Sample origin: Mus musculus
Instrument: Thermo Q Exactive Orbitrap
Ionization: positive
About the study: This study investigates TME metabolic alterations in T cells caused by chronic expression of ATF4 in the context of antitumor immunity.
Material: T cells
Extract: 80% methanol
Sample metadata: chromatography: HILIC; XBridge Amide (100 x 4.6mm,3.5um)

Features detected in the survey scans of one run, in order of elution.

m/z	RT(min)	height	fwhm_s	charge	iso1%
255.2426	16.21	1.6e4	16	-	-
118.0827	16.24	4.2e4	12	-	-
140.1433	16.24	3.8e4	50	-	-
133.0688	16.24	2.2e4	224	-	-
166.0802	16.24	2.2e4	26	-	-
112.8956	16.36	7.6e4	339	-	-
823.5918	16.36	3.5e4	19	3	78
617.9460	16.36	2.2e4	16	-	-
146.1850	16.36	2.2e4	144	-	-
192.1015	16.36	2.0e4	14	-	-
156.1493	16.36	1.7e4	24	-	-
146.1697	16.39	7.5e4	23	-	-
157.1752	16.39	4.0e4	45	-	-
166.0926	16.39	2.4e4	19	-	-
130.0498	16.42	9.8e4	582	-	-
146.1588	16.42	8.2e4	26	-	-
118.0918	16.42	3.7e4	54	-	-
245.1280	16.42	3.2e4	332	-	-
706.2219	16.42	3.0e4	19	-	-
230.1577	16.42	1.6e4	24	-	-
174.1275	16.44	1.7e5	481	-	-
706.5083	16.44	2.6e4	7	-	-
823.4234	16.44	2.0e4	23	2	133
706.0785	16.47	5.3e4	10	-	-
823.7591	16.53	3.9e4	16	-	-
225.2069	16.53	3.7e4	95	-	-
161.1105	16.56	1.9e4	175	-	-
260.1964	16.62	1.2e5	17	1	15
709.7882	16.62	1.0e5	14	-	-
281.0478	16.62	3.2e4	14	-	-
237.1521	16.62	1.9e4	16	-	-
831.7483	16.62	1.9e4	12	-	-
217.1179	16.62	1.9e4	48	-	-
709.9318	16.65	1.1e5	12	-	-
87.0997	16.65	8.8e4	431	-	-
831.9183	16.65	2.4e4	9	-	-
142.1225	16.65	2.4e4	297	-	-
166.0933	16.65	2.3e4	30	-	-
223.0450	16.65	2.1e4	14	-	-
243.1335	16.65	1.9e4	153	-	-
186.0871	16.65	1.7e4	125	-	-
828.0865	16.68	2.6e5	10	-	-
827.9192	16.68	2.1e5	12	3	126
828.4206	16.68	1.8e5	12	-	-
710.2183	16.68	7.2e4	10	-	-
827.7524	16.68	7.1e4	12	1	73
709.6459	16.68	5.0e4	10	1	49
710.5044	16.68	4.3e4	10	-	-
297.0218	16.68	2.4e4	14	-	-
621.5668	16.68	2.4e4	10	-	-
621.3151	16.68	2.4e4	10	-	-
239.2225	16.68	1.6e4	40	-	-
132.0968	16.70	1.8e5	43	-	-
710.0749	16.70	1.5e5	10	-	-
228.1954	16.70	6.9e4	311	-	-
118.0818	16.70	5.3e4	76	-	-
152.1432	16.70	2.6e4	196	-	-
189.1344	16.70	2.6e4	12	-	-
621.4401	16.70	2.4e4	12	-	-
153.0657	16.70	2.1e4	75	-	-
210.1234	16.70	1.9e4	57	-	-
266.1508	16.70	1.8e4	31	-	-
189.1231	16.73	9.5e4	505	-	-
431.3867	16.73	3.9e4	57	-	-
205.0968	16.76	2.4e4	380	-	-
96.9217	16.79	8.1e4	240	-	-
114.8928	16.79	2.5e4	173	-	-
133.0968	16.85	2.1e5	38	1	7
146.1590	16.85	9.7e4	35	-	-
407.9845	16.85	2.6e4	123	-	-
251.1499	16.85	1.8e4	69	-	-
129.1386	16.88	4.4e5	163	-	-
229.1543	16.88	1.1e5	489	-	-
151.0615	16.88	5.7e4	426	-	-
235.0564	16.88	5.5e4	31	-	-
289.1863	16.88	2.3e4	411	-	-
131.0604	16.88	1.9e4	28	-	-
295.0770	16.88	1.8e4	24	-	-
187.0963	16.88	1.6e4	21	-	-
274.2737	16.88	1.6e4	16	-	-
246.1808	16.91	6.9e4	17	-	-
181.1081	16.91	1.6e4	29	-	-
224.1851	16.91	1.6e4	48	-	-
197.1006	16.94	1.5e5	31	-	-
213.0745	16.94	1.5e5	33	-	-
200.1642	16.94	1.1e5	567	-	-
176.0915	16.94	7.4e4	524	-	-
158.0923	16.94	2.2e4	24	-	-
148.0873	16.94	2.1e4	47	-	-
110.0713	16.94	2.1e4	26	-	-
269.1069	16.94	2.0e4	81	-	-
189.0522	16.94	1.8e4	19	-	-
210.1234	16.94	1.8e4	36	-	-
233.0781	16.94	1.8e4	12	-	-
338.1611	16.94	1.7e4	22	-	-
333.0327	16.94	1.7e4	31	-	-
60.0572	16.94	1.7e4	10	-	-
146.1594	16.96	9.5e4	24	-	-
146.1591	16.96	8.6e4	33	-	-
179.0634	16.96	8.0e4	546	-	-
